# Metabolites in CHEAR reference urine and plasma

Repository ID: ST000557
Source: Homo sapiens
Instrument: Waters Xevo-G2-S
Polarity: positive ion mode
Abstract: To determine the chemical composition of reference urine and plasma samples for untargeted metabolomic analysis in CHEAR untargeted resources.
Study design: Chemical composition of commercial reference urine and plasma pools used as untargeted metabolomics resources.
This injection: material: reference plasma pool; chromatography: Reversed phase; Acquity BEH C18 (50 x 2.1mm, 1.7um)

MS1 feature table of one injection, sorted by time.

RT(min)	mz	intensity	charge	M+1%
5.50	365.158	1.5e2	-	-
5.50	117.055	1.3e2	-	-
5.51	284.958	3.2e2	-	-
5.51	171.150	2.7e2	-	-
5.51	309.174	1.3e2	-	-
5.53	221.030	2.8e2	-	-
5.53	228.133	2.7e2	-	-
5.53	181.037	2.3e2	-	-
5.53	195.131	1.9e2	-	-
5.55	145.083	3.1e2	-	-
5.55	260.125	3.0e2	-	-
5.57	194.126	2.9e2	-	-
5.58	337.093	3.2e2	-	-
5.58	105.034	2.9e2	-	-
5.58	161.091	2.8e2	-	-
5.58	124.087	1.7e2	-	-
5.58	252.071	1.2e2	-	-
5.60	145.077	3.2e2	-	-
5.60	248.117	3.0e2	-	-
5.60	140.008	2.9e2	-	-
5.60	157.979	1.5e2	-	-
5.62	160.101	3.6e2	-	-
5.62	171.145	2.1e2	-	-
5.64	139.993	3.6e2	-	-
5.64	198.999	3.6e2	-	-
5.64	383.200	2.3e2	-	-
5.64	301.081	1.9e2	-	-
5.66	259.101	2.7e2	-	-
5.66	219.047	2.2e2	-	-
5.66	178.123	1.5e2	-	-
5.67	143.071	2.5e2	-	-
5.67	258.095	2.2e2	-	-
5.67	228.155	1.8e2	-	-
5.69	276.137	1.4e2	-	-
5.71	199.005	2.4e2	-	-
5.72	337.129	2.6e2	-	-
5.72	157.973	1.5e2	-	-
5.74	310.089	1.6e2	-	-
5.74	112.021	1.2e2	-	-
5.79	133.016	3.4e2	-	-
5.79	277.191	2.7e2	-	-
5.81	278.837	3.5e2	-	-
5.81	188.041	3.4e2	-	-
5.81	277.173	3.0e2	-	-
5.81	168.071	2.6e2	-	-
5.81	377.046	2.1e2	-	-
5.81	273.854	2.0e2	-	-
5.82	150.058	3.1e2	-	-
5.82	277.185	2.6e2	-	-
5.82	182.027	2.4e2	-	-
5.84	582.193	3.6e2	-	-
5.86	841.258	3.3e2	-	-
5.86	560.229	1.6e2	-	-
5.91	412.120	2.4e2	-	-
5.93	581.155	2.6e2	-	-
5.93	579.232	2.4e2	-	-
5.95	365.131	2.6e2	-	-
5.96	139.986	2.3e2	-	-
5.96	857.205	1.4e2	-	-
5.98	144.068	2.3e2	-	-
6.00	615.208	3.0e2	-	-
6.00	301.032	1.5e2	-	-
6.00	221.039	1.3e2	-	-
6.00	365.158	1.2e2	-	-
6.00	222.127	1.1e2	-	-
6.01	221.024	3.3e2	-	-
6.01	140.003	3.0e2	-	-
6.01	365.138	2.9e2	-	-
6.01	257.312	2.4e2	-	-
6.01	337.154	2.2e2	-	-
6.01	279.170	2.1e2	-	-
6.01	150.067	1.3e2	-	-
6.03	258.099	3.6e2	-	-
6.03	160.101	3.2e2	-	-
6.03	360.063	2.8e2	-	-
6.03	139.994	1.5e2	-	-
6.03	277.176	1.3e2	-	-
6.05	171.137	8.9e1	-	-
6.07	233.077	3.0e2	-	-
6.07	199.007	2.3e2	-	-
6.07	559.189	1.6e2	-	-
6.08	309.105	2.2e2	-	-
6.08	473.163	1.1e2	-	-
6.10	224.132	3.5e2	-	-
6.10	473.136	2.6e2	-	-
6.10	281.141	2.4e2	-	-
6.10	279.019	1.9e2	-	-
6.12	279.148	2.5e2	-	-
6.13	285.133	3.6e2	-	-
6.13	580.178	3.4e2	-	-
6.13	140.010	1.7e2	-	-
6.13	152.065	1.5e2	-	-
6.15	343.219	2.4e2	-	-
6.15	558.217	1.9e2	-	-
6.15	615.199	1.4e2	-	-
6.15	150.062	1.2e2	-	-
6.15	200.997	1.0e2	-	-
6.18	221.034	2.1e2	-	-
6.18	224.121	2.0e2	-	-
6.20	415.077	3.4e2	-	-
